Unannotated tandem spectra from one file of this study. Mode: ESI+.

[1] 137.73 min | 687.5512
strong (>30%): 687.5596
medium (5-30%): 64.9787 189.0510 253.1390 319.2224 431.0850 505.0593
weak (<5%): 46.0635 414.8708 414.9006 595.6583 620.2430 641.1149

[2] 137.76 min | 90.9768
strong (>30%): 41.0379 64.0305 65.0383 74.9400
medium (5-30%): 62.9758 73.9275 81.9375

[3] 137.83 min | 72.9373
strong (>30%): 44.0498 55.9348 72.9376
medium (5-30%): 42.0345 43.0186 44.0133 44.9970 56.0487 58.0668

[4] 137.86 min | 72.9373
strong (>30%): 44.0501 55.9347 72.9376
medium (5-30%): 42.0345 44.0133 53.0389
weak (<5%): 45.0354 55.0543 57.3239

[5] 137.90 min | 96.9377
strong (>30%): 41.0400 54.9364 55.9454
medium (5-30%): 55.0172 64.9772

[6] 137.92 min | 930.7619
strong (>30%): 74.0969 930.7573
weak (<5%): 107.0861 245.2247 533.0052 598.4829 674.5101

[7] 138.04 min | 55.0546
strong (>30%): 53.9407 54.9385
weak (<5%): 54.9716

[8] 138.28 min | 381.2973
strong (>30%): 290.9365 381.2971
medium (5-30%): 64.9774 81.0699 83.0836 87.9795 90.9741 116.0547 121.0996 176.9177 190.8795 205.0896 210.0842 219.1120 245.8939 327.2405 338.2410 351.1864

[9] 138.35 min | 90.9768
strong (>30%): 65.0383
medium (5-30%): 41.0387 46.9867

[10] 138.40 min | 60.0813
strong (>30%): 44.0504
medium (5-30%): 45.0575 60.0816
weak (<5%): 43.0180

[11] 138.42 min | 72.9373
strong (>30%): 44.0500 55.9347 72.9374
medium (5-30%): 44.9977 55.0538 57.0530 70.0638
weak (<5%): 42.0343

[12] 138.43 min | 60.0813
strong (>30%): 44.0501
medium (5-30%): 43.0186 45.0579 60.0809

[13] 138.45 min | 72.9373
strong (>30%): 44.0498 55.9352 72.9375
medium (5-30%): 42.0344 45.0532
weak (<5%): 45.0314 57.1496

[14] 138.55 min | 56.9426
strong (>30%): 55.9345
medium (5-30%): 56.0503 56.9419 56.9638
weak (<5%): 57.0000

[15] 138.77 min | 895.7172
strong (>30%): 895.7125
medium (5-30%): 232.1300 759.8226
weak (<5%): 226.9481 270.9705 430.3711 470.8044 543.0258 556.8683 624.8502 635.9533 692.7951 693.0807 715.6486 828.5524

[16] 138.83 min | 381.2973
strong (>30%): 46.0659 92.9591 135.1150 146.9120 147.0796 195.0948 247.2368 281.0650 303.9987 317.1965 320.7913 321.1587
medium (5-30%): 201.8034 266.1316 266.8929 304.7882 349.2298 363.2438

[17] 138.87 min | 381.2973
strong (>30%): 64.9776 381.3012
medium (5-30%): 61.0387 88.9767 100.1109 109.0647 121.0614 123.0395 146.9119 156.9837 173.0981 176.9189 177.9262 201.8108 230.8873 245.2263 265.2649 273.2236

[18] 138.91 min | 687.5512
strong (>30%): 90.9752 278.8928 319.2114 356.0674 399.8997 415.8624
medium (5-30%): 40.0288 395.0193 550.8634 651.8160

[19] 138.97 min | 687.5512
strong (>30%): 57.0687 137.9519 226.9475 319.2134 336.9167 357.1328 397.8600 404.8956 414.9141 569.0793 587.6390 609.7486 644.2916
medium (5-30%): 142.9349 322.1120 356.0731 531.6916 670.2223

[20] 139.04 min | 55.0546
strong (>30%): 40.0300

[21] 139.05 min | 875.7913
strong (>30%): 575.5026 576.5043 577.5166 578.5194 601.5178 602.5203 875.7842
medium (5-30%): 81.0706 246.2262 263.2330 264.2373 265.2438 314.2713 340.2885 579.5197 603.5251 604.5289 858.7585

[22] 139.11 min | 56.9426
strong (>30%): 55.9350
medium (5-30%): 56.0497 56.9428
weak (<5%): 55.9691 56.2384 56.9659

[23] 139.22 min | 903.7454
strong (>30%): 903.7370
medium (5-30%): 46.0660
weak (<5%): 47.0687 158.9637 226.9496 306.8877 353.2435 573.4768 602.5060 604.5368 619.4521 628.8022 749.5618 773.7642 826.5299 835.6791 856.9200 858.1511

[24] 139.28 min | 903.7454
strong (>30%): 903.7396
medium (5-30%): 46.0658
weak (<5%): 90.9755 226.9491 242.1405 247.2382 454.8625 495.8718 598.4825 602.5221 603.5380 604.5125 625.5166 632.9053 642.2291 776.5927 816.3659 901.5222

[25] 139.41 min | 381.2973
strong (>30%): 381.2921
medium (5-30%): 69.0709 90.9752 97.9817 121.0624 147.0766 241.1512 244.9778 295.2184
weak (<5%): 194.1527 261.0338 363.2353

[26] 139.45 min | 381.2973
strong (>30%): 123.0399 381.2963
medium (5-30%): 64.9768 73.0397 85.0995 147.0770 159.0780 161.0885 167.1050 189.0569 203.0704 229.7972 242.8080 253.1943 305.2802 336.1635 349.2300 350.0752

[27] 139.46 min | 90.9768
strong (>30%): 41.0388 65.0386
medium (5-30%): 72.0809
weak (<5%): 65.0685

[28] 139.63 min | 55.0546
strong (>30%): 53.9399 54.9380 54.9480

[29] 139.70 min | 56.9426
strong (>30%): 41.0395 56.9422

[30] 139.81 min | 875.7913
strong (>30%): 575.4982 576.5051 577.5184 578.5215 601.5176 602.5204 875.7874
medium (5-30%): 71.0861 81.0691 121.0993 135.1155 263.2370 271.2429 551.4978 552.5007 603.5288 604.5316 858.7675

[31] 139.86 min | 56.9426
strong (>30%): 41.0266 56.9426

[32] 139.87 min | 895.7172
strong (>30%): 895.7136
medium (5-30%): 226.9472 664.6349 828.5424
weak (<5%): 173.1152 227.0036 266.2510 313.2334 448.1510 488.8851 509.8850 608.8696 625.6249 819.1973 820.0405

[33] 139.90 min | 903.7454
strong (>30%): 903.7401
medium (5-30%): 46.0657 647.4940
weak (<5%): 81.0716 166.8611 226.9480 495.8819 551.4932 602.5229 603.5154 605.5220 615.7946 619.4645 835.6640 835.8293 872.3267 872.3753 899.6479

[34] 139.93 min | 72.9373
strong (>30%): 44.0500 55.9345 72.9375
medium (5-30%): 42.0335 43.0176 45.0543 46.0645
weak (<5%): 56.0506

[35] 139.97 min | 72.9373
strong (>30%): 44.0503 55.9350 72.9374
medium (5-30%): 45.0533 55.9558 56.0509
weak (<5%): 42.0359 44.8319 56.5177

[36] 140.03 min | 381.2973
strong (>30%): 381.2957
medium (5-30%): 115.9586 196.0318 246.2279 277.8945 317.2003 337.3110
weak (<5%): 62.9799 90.9749 123.1142 151.1129 174.9090 177.2300 283.1540

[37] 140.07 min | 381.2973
strong (>30%): 381.2946
medium (5-30%): 90.9777 100.1119 123.0406 126.0171 135.0034 135.1124 145.0796 151.0356 176.9160 181.0804 204.0243 205.0790 305.0429 307.0430 323.1770 335.2197
weak (<5%): 349.2358

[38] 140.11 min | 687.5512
strong (>30%): 687.5574
medium (5-30%): 200.9469 207.0350 226.9437 288.9185 303.2311 309.9382 319.2224 320.2191 414.8612 443.2844 487.2711 555.0710 674.3158
weak (<5%): 234.8953 416.8807 607.4911 655.0668

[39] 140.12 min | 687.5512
strong (>30%): 687.5611
medium (5-30%): 101.0592 226.9481 297.0975 319.2294 414.9778 482.9874 602.9996 683.3845
weak (<5%): 124.1197 221.0742 278.9000 414.8777 431.0915 480.9617 483.9407 566.1020 641.0744

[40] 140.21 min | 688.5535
strong (>30%): 40.9620 72.0835 117.9576 226.9470 280.8957 288.9171 341.2957 484.8588 657.3464
medium (5-30%): 156.9581 369.3583 389.9489 417.8611 466.8734 490.1187 575.0720 580.7849 646.9706

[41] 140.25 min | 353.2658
strong (>30%): 70.0655 80.9478 83.0688 255.1676 353.2648
medium (5-30%): 90.9754 132.9016 158.9609 175.0707 177.0844 244.7485 255.1330 303.2964 305.1717 321.1667
weak (<5%): 101.0550

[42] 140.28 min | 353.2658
strong (>30%): 90.9744 129.0917 353.2622
medium (5-30%): 73.0364 80.9494 95.0842 131.0811 146.9984 158.9621 189.0185 203.0456 321.2015 324.1018
weak (<5%): 195.0308 203.9003 221.1145 279.2402 321.1652

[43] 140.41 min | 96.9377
strong (>30%): 46.9872 55.9450 68.9816
medium (5-30%): 41.0377 64.9792 68.0514

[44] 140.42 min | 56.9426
strong (>30%): 56.9429
medium (5-30%): 41.0386
weak (<5%): 41.0822

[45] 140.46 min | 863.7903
strong (>30%): 563.5012 564.5035 590.5228 604.5379 863.7877
medium (5-30%): 235.2434 266.2538 549.4872 565.5093 566.5248 576.5036 577.5191 578.5218 589.5169 591.5255 592.5355 603.5330 605.5485

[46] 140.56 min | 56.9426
strong (>30%): 41.0389 56.9446

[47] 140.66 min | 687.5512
strong (>30%): 64.9776 67.0539 90.9731 319.2275 415.2773 642.4106 645.0146
medium (5-30%): 65.0001 228.9543 337.1627 415.8674 431.0918 458.7690 483.0086 483.0800 577.6847 598.6581 619.5237

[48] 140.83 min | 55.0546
strong (>30%): 53.0383

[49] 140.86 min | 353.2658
strong (>30%): 73.0650 232.0319 244.9312 353.2656
medium (5-30%): 61.0395 64.9775 83.0820 90.9761 147.0419 162.1239 181.0843 203.0730 246.2275 268.8480 285.1021 291.1513 291.1693 335.2131

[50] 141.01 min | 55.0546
strong (>30%): 53.9384 54.9375

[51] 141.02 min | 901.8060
strong (>30%): 601.5169 602.5206 603.5311 604.5363 901.8029
medium (5-30%): 884.7748
weak (<5%): 69.0702 97.1004 263.2361 266.2547 339.2891 605.5379

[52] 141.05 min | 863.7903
strong (>30%): 563.5009 564.5049 578.5216 590.5188 604.5350 863.7886
medium (5-30%): 67.0518 69.0692 95.0845 563.3898 564.4064 565.5063 566.5214 575.5071 577.5161 589.5168 591.5203 603.5331

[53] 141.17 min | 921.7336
strong (>30%): 921.7287
weak (<5%): 74.0960 195.0659 199.1467

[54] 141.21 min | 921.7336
strong (>30%): 921.7292
weak (<5%): 321.2381 789.9798

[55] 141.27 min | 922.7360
strong (>30%): 922.7316
weak (<5%): 74.0955 158.9589 269.9019 484.8277 603.5311 640.4983 650.8452 657.9853 686.7263 786.7382 916.6017

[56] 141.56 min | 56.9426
strong (>30%): 55.9348 56.9424
medium (5-30%): 56.0499 57.0535
weak (<5%): 55.9648

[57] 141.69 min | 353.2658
strong (>30%): 72.0826 80.9461 90.9760 167.9077 308.2610 353.2668
medium (5-30%): 147.0748 224.8884 277.0200 312.9227 321.1546
weak (<5%): 80.9959

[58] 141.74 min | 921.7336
strong (>30%): 921.7294
weak (<5%): 789.9931 905.6133

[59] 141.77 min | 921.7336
strong (>30%): 921.7303
weak (<5%): 95.0099 250.9157 321.2433 321.9319 789.9818

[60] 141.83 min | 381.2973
strong (>30%): 90.9757 381.2955
medium (5-30%): 81.0685 83.0834 121.0625 159.1166 177.0889 231.9472 246.7946 321.1695 338.3074 349.1578 361.0054
weak (<5%): 43.0176 83.1081 117.9605 345.0504 349.2425

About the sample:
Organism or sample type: Homo sapiens
Mass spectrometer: 6545 Q-TOF LC/MS
Dataset: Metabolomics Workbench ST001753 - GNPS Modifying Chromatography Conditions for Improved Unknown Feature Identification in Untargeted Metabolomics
